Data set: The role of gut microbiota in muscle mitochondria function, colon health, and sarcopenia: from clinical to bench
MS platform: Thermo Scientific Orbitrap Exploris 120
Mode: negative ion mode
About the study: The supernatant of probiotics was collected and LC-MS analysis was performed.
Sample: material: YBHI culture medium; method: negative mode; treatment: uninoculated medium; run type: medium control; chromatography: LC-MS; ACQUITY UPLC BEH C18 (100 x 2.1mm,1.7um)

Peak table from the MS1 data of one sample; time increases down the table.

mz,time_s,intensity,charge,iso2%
286.1,91,1.9e6,-,-
324.1,91,1.5e6,-,-
367.1,91,4.8e5,-,-
874.7,91,4.5e5,-,-
258.1,91,4.5e5,-,-
315.1,91,3.6e5,-,-
948.0,91,3.5e5,-,-
219.0,91,3.3e5,-,-
783.7,91,3.3e5,-,-
1050.6,91,3.2e5,-,-
982.7,91,2.9e5,-,-
150.9,91,2.4e5,-,-
785.6,91,2.3e5,-,-
1010.8,91,1.9e5,-,-
932.3,91,1.8e5,-,-
229.0,92,1.0e6,1,-
112.0,92,8.5e5,-,-
249.1,92,6.0e5,-,-
140.0,92,5.7e5,-,-
944.9,92,4.6e5,-,-
694.7,92,3.9e5,-,-
944.4,92,3.8e5,-,-
190.0,92,3.1e5,-,-
892.4,92,2.0e5,-,-
213.0,92,3.0e6,1,-
335.1,92,1.4e6,-,-
299.1,92,8.0e5,-,-
945.5,92,6.0e5,-,-
979.3,92,5.6e5,-,-
696.0,92,4.5e5,-,-
337.1,92,4.2e5,-,-
1052.0,92,3.9e5,-,-
429.1,92,3.8e5,-,-
839.0,92,3.8e5,-,-
1014.0,92,3.4e5,-,-
1014.7,92,3.0e5,-,-
942.5,92,2.8e5,1,-
1107.0,92,2.7e5,-,-
246.1,92,2.6e5,-,-
129.0,92,2.6e5,-,-
873.3,92,2.5e5,-,-
927.0,92,2.4e5,-,-
146.0,92,2.4e5,-,-
283.1,92,2.3e5,-,-
369.1,92,2.1e5,-,-
308.1,92,1.9e5,-,-
518.0,92,1.5e5,-,-
1105.9,92,1.4e5,-,-
152.1,93,5.2e5,-,-
981.3,93,4.1e5,-,-
836.6,93,3.1e5,-,-
785.0,93,2.9e5,-,-
766.0,93,1.9e5,-,-
917.5,93,1.8e5,-,-
839.5,93,1.8e5,-,-
839.3,94,3.3e5,-,-
424.1,94,2.7e5,-,-
129.0,94,2.8e5,-,-
785.7,94,1.7e5,-,-
979.7,94,1.4e5,-,-
263.1,95,7.5e5,-,-
837.3,95,4.5e5,-,-
1052.0,95,4.1e5,-,-
1017.4,95,2.8e5,-,-
265.1,95,2.3e5,-,-
783.7,95,2.2e5,-,-
1009.2,95,1.5e5,-,-
977.4,96,2.4e5,-,-
1014.0,96,2.4e5,-,-
1104.5,96,1.9e5,-,-
892.5,96,1.8e5,-,-
890.5,96,1.7e5,1,-
802.0,96,1.6e5,-,-
918.5,96,1.5e5,-,-
1079.0,96,1.4e5,-,-
659.3,96,1.4e5,-,-
838.7,96,3.9e5,-,-
946.5,96,3.0e5,-,-
872.0,96,2.4e5,-,-
834.7,96,1.7e5,-,-
892.0,96,1.7e5,-,-
981.0,96,1.4e5,-,-
163.0,97,3.9e5,-,-
943.0,97,2.9e5,-,-
918.0,97,1.6e5,-,-
147.1,98,2.7e6,-,-
223.0,98,1.3e6,-,-
235.0,98,7.0e5,-,-
978.7,98,3.9e5,-,-
931.8,98,1.9e5,-,-
930.2,98,1.8e5,-,-
1105.5,98,1.4e5,-,-
942.5,98,2.5e5,-,-
871.3,98,2.2e5,-,-
1104.0,98,1.6e5,-,-
1011.2,98,1.5e5,-,-
1106.0,98,1.5e5,1,-
251.1,99,4.1e5,-,-
209.0,99,1.9e5,-,-
925.0,99,1.6e5,-,-
905.2,99,1.5e5,-,-
945.0,100,5.4e5,-,-
695.3,100,3.5e5,-,-
157.0,100,1.2e6,-,-
944.0,100,6.0e5,1,-
943.5,100,4.5e5,-,-
836.7,100,3.9e5,-,-
835.3,100,2.6e5,-,-
1078.0,100,1.6e5,1,-
115.0,100,1.5e5,-,-
917.0,101,2.1e5,-,-
932.3,101,1.9e5,-,-
499.7,101,1.9e5,-,-
1018.7,101,1.7e5,-,-
516.7,101,1.6e5,-,-
732.0,101,1.6e5,-,-
516.0,101,1.5e5,-,-
980.0,102,5.4e5,-,-
105.0,102,4.0e5,-,-
872.7,102,2.9e5,-,-
1016.7,102,2.9e5,-,-
1014.0,102,2.7e5,-,-
784.0,102,2.0e5,-,-
1053.0,102,1.9e5,-,-
840.7,102,1.9e5,-,-
1054.7,102,1.8e5,-,-
553.3,102,1.7e5,-,-
782.3,102,1.6e5,-,-
730.5,102,1.4e5,-,-
980.7,102,5.4e5,-,-
836.0,102,4.6e5,1,-
840.0,102,3.5e5,-,-
1050.0,102,3.3e5,1,-
694.0,102,3.1e5,-,-
784.3,102,2.8e5,-,-
1018.0,102,2.7e5,-,-
1050.7,102,2.6e5,-,-
1035.0,102,2.0e5,-,-
640.3,102,1.5e5,-,-
229.1,103,1.0e6,-,-
248.0,103,7.3e5,-,-
944.5,103,6.0e5,1,-
838.7,103,5.0e5,-,-
410.2,103,4.7e5,-,-
1016.0,103,4.3e5,-,-
169.0,103,4.0e5,-,-
1015.3,103,3.7e5,-,-
942.0,103,3.3e5,-,-
334.1,103,2.8e5,-,-
1105.5,103,2.5e5,-,-
1012.0,103,1.9e5,-,-
1033.7,103,1.8e5,-,-
889.5,103,1.5e5,-,-
128.0,104,2.4e6,-,-
247.0,104,2.3e6,-,-
213.1,104,1.8e6,-,-
201.1,104,1.6e6,-,-
166.0,104,1.3e6,-,-
315.1,104,1.2e6,-,-
164.1,104,1.0e6,-,-
182.1,104,1.0e6,-,-
469.2,104,9.3e5,1,-
350.2,104,7.2e5,1,-
333.1,104,7.1e5,-,-
317.1,104,6.5e5,-,-
102.0,104,6.2e5,-,-
316.1,104,5.5e5,-,-
253.1,104,4.9e5,-,-
167.0,104,4.8e5,-,-
218.1,104,4.6e5,-,-
126.0,104,4.3e5,-,-
125.0,104,4.2e5,-,-
165.1,104,3.4e5,-,-
110.0,104,3.3e5,-,-
338.2,104,2.9e5,-,-
347.1,104,2.3e5,-,-
498.3,104,2.2e5,-,-
659.3,104,2.2e5,-,-
249.1,104,3.1e6,-,-
260.1,104,2.9e6,-,-
264.0,104,2.6e6,1,-
356.2,104,2.5e6,1,-
291.1,104,2.3e6,1,-
455.3,104,1.8e6,-,-
307.1,104,1.8e6,-,-
230.1,104,1.7e6,-,-
437.3,104,1.7e6,1,-
300.0,104,1.5e6,-,-
231.1,104,1.3e6,-,-
362.2,104,1.3e6,1,-
152.0,104,1.3e6,-,-
232.1,104,1.1e6,-,-
335.1,104,1.0e6,-,-
137.0,104,9.0e5,-,-
200.1,104,8.5e5,-,-
331.2,104,8.4e5,-,-
294.1,104,8.3e5,-,-
386.2,104,7.9e5,-,-
487.3,104,7.7e5,-,-
402.2,104,6.9e5,-,-
